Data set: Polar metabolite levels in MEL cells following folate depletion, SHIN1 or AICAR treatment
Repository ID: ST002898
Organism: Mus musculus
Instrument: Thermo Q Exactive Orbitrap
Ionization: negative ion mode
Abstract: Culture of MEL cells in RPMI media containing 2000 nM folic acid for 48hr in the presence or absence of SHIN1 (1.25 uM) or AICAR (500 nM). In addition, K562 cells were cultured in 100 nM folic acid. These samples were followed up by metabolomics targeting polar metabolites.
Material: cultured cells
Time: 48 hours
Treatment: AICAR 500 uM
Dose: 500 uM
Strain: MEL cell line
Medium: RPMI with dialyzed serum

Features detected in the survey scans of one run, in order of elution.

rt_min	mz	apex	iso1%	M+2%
18.18	680.717	2.5e5	-	-
18.18	358.857	2.4e5	-	-
18.18	716.686	2.2e5	-	-
18.18	607.736	2.2e5	54	-
18.18	688.703	2.1e5	-	-
18.18	494.783	1.9e5	-	-
18.18	668.706	1.7e5	-	-
18.18	784.658	1.6e5	-	-
18.18	669.706	1.4e5	-	-
18.18	741.685	1.2e5	-	-
18.18	134.985	8.0e4	-	-
18.20	440.802	9.8e5	33	-
18.20	379.833	5.9e5	26	-
18.20	676.695	5.6e5	-	-
18.20	532.771	4.0e5	-	-
18.20	556.753	3.8e5	-	-
18.20	615.724	2.3e5	45	-
18.20	410.834	2.0e5	-	-
18.20	635.720	1.8e5	66	-
18.20	407.816	1.5e5	-	-
18.20	906.596	1.4e5	-	-
18.20	502.771	1.4e5	-	-
18.20	441.304	7.6e4	-	-
18.23	570.728	1.1e6	-	-
18.23	610.722	5.9e5	-	-
18.23	692.668	3.9e5	16	36
18.23	798.633	3.7e5	-	-
18.23	300.872	3.7e5	-	-
18.23	180.932	3.1e5	-	-
18.23	344.862	2.6e5	-	-
18.23	501.771	2.4e5	-	-
18.23	612.720	2.3e5	-	-
18.23	509.758	2.3e5	42	-
18.23	387.820	2.0e5	-	-
18.23	678.693	1.9e5	-	-
18.23	623.712	1.6e5	50	-
18.23	654.711	1.6e5	-	-
18.23	99.008	1.6e5	-	-
18.23	734.659	1.5e5	-	-
18.23	395.807	1.4e5	-	-
18.23	800.631	1.4e5	-	-
18.23	816.605	1.4e5	-	-
18.23	684.682	1.3e5	-	-
18.23	643.707	1.3e5	-	-
18.23	282.903	1.3e5	-	-
18.23	220.896	1.0e5	-	-
18.23	388.852	9.2e4	-	-
18.23	938.544	9.1e4	-	-
18.25	304.869	7.0e5	-	-
18.25	572.726	3.6e5	-	-
18.25	814.606	2.5e5	-	-
18.25	161.957	2.4e5	-	-
18.25	457.775	2.0e5	-	-
18.25	670.685	1.9e5	-	-
18.25	920.571	1.8e5	-	-
18.25	732.660	1.4e5	-	-
18.25	550.743	1.3e5	-	-
18.25	631.698	1.2e5	-	-
18.25	216.931	1.2e5	-	-
18.25	651.694	1.1e5	-	-
18.25	534.770	1.1e5	-	-
18.25	316.846	1.0e5	-	-
18.25	792.625	1.0e5	-	-
18.25	220.944	8.9e4	-	-
18.25	518.744	8.9e4	-	-
18.25	748.636	8.0e4	-	-
18.27	504.755	1.1e6	-	-
18.27	548.745	4.6e5	-	-
18.27	442.781	4.4e5	-	-
18.27	626.695	3.5e5	-	-
18.27	426.808	3.5e5	-	-
18.27	506.753	3.2e5	-	-
18.27	708.642	3.1e5	-	-
18.27	456.776	2.9e5	-	-
18.27	238.897	2.5e5	-	-
18.27	404.826	2.4e5	-	-
18.27	158.950	2.2e5	-	-
18.27	282.887	1.8e5	-	-
18.27	628.694	1.7e5	-	-
18.27	202.940	1.5e5	-	-
18.27	710.640	1.3e5	-	-
18.27	517.745	1.3e5	-	-
18.27	936.545	1.3e5	-	-
18.27	952.520	1.2e5	-	-
18.27	639.685	1.1e5	-	-
18.27	224.883	1.0e5	-	-
18.27	306.867	9.5e4	-	-
18.27	647.672	9.3e4	55	-
18.27	98.948	9.1e4	-	-
18.27	112.962	8.9e4	-	-
18.27	138.935	7.3e4	-	-
18.30	586.702	6.9e5	9	39
18.30	194.908	6.1e5	-	-
18.30	564.720	4.9e5	8	32
18.30	642.670	2.2e5	-	-
18.30	830.580	2.1e5	-	-
18.30	360.836	2.1e5	-	-
18.30	724.616	2.0e5	-	-
18.30	686.660	1.6e5	-	-
18.30	644.668	1.3e5	-	-
18.30	280.849	1.2e5	-	-
18.30	402.787	1.2e5	-	-
18.30	750.635	1.1e5	-	-
18.30	832.578	1.0e5	-	-
18.30	808.598	1.0e5	-	-
18.30	954.518	1.0e5	-	-
18.30	526.731	9.4e4	-	-
18.30	640.684	9.0e4	-	-
18.30	824.572	8.4e4	-	-
18.30	468.760	8.2e4	-	-
18.30	704.634	7.9e4	-	-
18.30	346.821	7.4e4	-	-
18.32	520.729	7.4e5	7	32
18.32	604.674	2.4e5	-	-
18.32	116.955	1.8e5	-	-
18.32	846.555	1.4e5	-	-
18.32	848.555	1.3e5	-	-
18.32	726.614	1.3e5	-	-
18.32	376.810	1.3e5	-	-
18.32	472.750	1.2e5	-	-
18.32	664.677	9.4e4	-	-
18.32	968.493	8.8e4	-	-
18.32	196.906	8.1e4	-	-
18.32	864.528	7.7e4	-	-
18.32	660.641	7.4e4	-	-
18.35	602.675	5.1e5	-	-
18.35	536.703	3.9e5	-	-
18.35	538.701	1.9e5	-	-
18.35	620.650	1.8e5	-	-
18.35	740.590	1.3e5	-	-
18.35	220.898	1.3e5	-	-
18.35	658.644	1.2e5	-	-
18.35	862.529	1.1e5	-	-
18.35	117.955	1.1e5	-	-
18.35	542.737	1.0e5	-	-
18.35	680.652	9.7e4	-	-
18.35	558.712	8.8e4	-	-
18.35	484.734	8.6e4	-	-
18.35	756.565	7.6e4	-	-
18.35	742.588	7.3e4	-	-
18.37	156.913	7.4e5	-	-
18.37	420.800	4.7e5	-	-
18.37	74.968	4.4e5	-	-
18.37	458.755	4.3e5	-	-
18.37	580.694	3.9e5	9	39
18.37	618.651	3.3e5	-	-
18.37	322.841	2.7e5	-	-
18.37	702.635	1.8e5	-	-
18.37	460.753	1.6e5	-	-
18.37	220.878	1.4e5	-	-
18.37	362.795	1.4e5	-	-
18.37	444.780	1.3e5	-	-
18.37	422.797	1.3e5	-	-
18.37	520.754	1.2e5	-	-
18.37	500.707	8.2e4	-	-
18.37	298.876	7.8e4	-	-
18.37	418.762	7.1e4	-	-
18.39	216.915	1.0e6	-	-
18.39	496.711	9.7e5	5	42
18.39	260.905	3.9e5	-	-
18.39	254.871	3.0e5	-	-
18.39	240.857	2.3e5	-	-
18.39	552.676	2.3e5	-	-
18.39	97.984	2.1e5	-	-
18.39	177.931	1.5e5	-	-
18.39	141.973	1.5e5	-	-
18.39	598.666	1.2e5	-	-
18.39	718.608	1.1e5	-	-
18.39	658.669	7.3e4	-	-
18.42	430.739	5.4e5	-	-
18.42	596.668	3.0e5	-	-
18.42	474.729	2.6e5	-	-
18.42	116.955	1.5e5	-	-
18.42	398.817	1.3e5	-	-
18.42	636.624	8.7e4	-	-
18.42	554.676	8.4e4	-	-
18.42	614.641	7.5e4	-	-
18.44	436.773	5.7e5	8	33
18.44	432.738	2.2e5	-	-
18.44	634.625	1.8e5	-	-
18.44	476.727	1.3e5	-	-
18.44	300.859	8.8e4	-	-
18.44	98.949	8.3e4	-	-
18.44	236.851	8.2e4	-	-
18.44	210.882	7.9e4	-	-
18.44	378.769	7.1e4	-	-
18.47	172.926	5.5e5	-	-
18.47	298.861	3.6e5	-	-
18.47	512.685	2.7e5	-	-
18.47	514.683	1.7e5	-	-
18.47	99.009	1.6e5	-	-
18.47	238.864	1.5e5	-	-
18.47	536.729	1.4e5	-	-
18.47	296.823	9.3e4	-	-
18.47	612.643	8.9e4	-	-
18.47	314.850	8.6e4	-	-
18.47	392.785	8.3e4	-	-
18.47	174.924	8.0e4	-	-
18.47	236.873	7.8e4	-	-
18.47	155.919	7.2e4	-	-
18.49	218.914	1.6e5	-	-
18.49	172.917	7.2e4	-	-
18.52	232.905	9.1e4	-	-
18.56	154.998	7.2e4	-	-
18.71	94.993	5.0e5	-	-
18.74	173.009	3.2e5	-	-
18.74	120.972	2.3e5	-	-
18.76	96.977	9.6e4	-	-
18.84	105.019	2.4e5	-	-
18.86	144.975	2.4e5	-	-
18.86	366.844	1.5e5	-	-
18.86	432.815	1.3e5	-	-
18.86	448.789	1.2e5	-	-
18.96	89.024	1.7e5	-	-
18.99	96.977	9.0e4	-	-
19.04	244.905	2.9e5	2	-
19.04	310.877	2.0e5	5	7
19.04	350.870	1.7e5	-	-
19.04	416.841	1.4e5	-	-
19.04	334.896	1.1e5	-	-
19.06	94.993	5.7e5	-	-
19.14	105.019	2.4e5	-	-
19.24	116.959	3.2e5	-	-
19.34	294.903	8.3e4	-	-
19.39	94.993	6.2e5	-	-
19.41	75.009	1.5e5	-	-
19.41	96.977	8.7e4	-	-
19.54	96.977	8.0e4	-	-
19.61	94.993	6.1e5	-	-
19.64	105.019	2.5e5	-	-
19.64	89.024	1.8e5	-	-
19.66	96.977	8.8e4	-	-
19.76	95.980	1.4e5	-	-
19.79	120.972	2.2e5	-	-
19.84	94.993	6.4e5	-	-
19.91	105.019	2.5e5	-	-
19.91	89.024	1.8e5	-	-
20.04	105.019	2.4e5	-	-
20.04	96.977	7.8e4	-	-
20.16	96.977	8.3e4	-	-
20.27	120.972	2.3e5	-	-
20.29	75.009	1.5e5	-	-
20.32	94.993	7.1e5	-	-
20.32	89.024	1.7e5	4	-
20.37	105.019	2.6e5	-	-
20.37	95.980	1.4e5	-	-
20.37	96.977	8.8e4	-	-
20.49	116.928	2.8e5	-	-
20.52	120.972	2.5e5	-	-
20.59	95.980	1.3e5	-	-
20.59	96.977	9.0e4	-	-
20.69	94.993	7.6e5	-	-
20.69	120.972	2.5e5	-	-
20.74	105.019	2.5e5	-	-
20.87	94.993	8.2e5	-	-
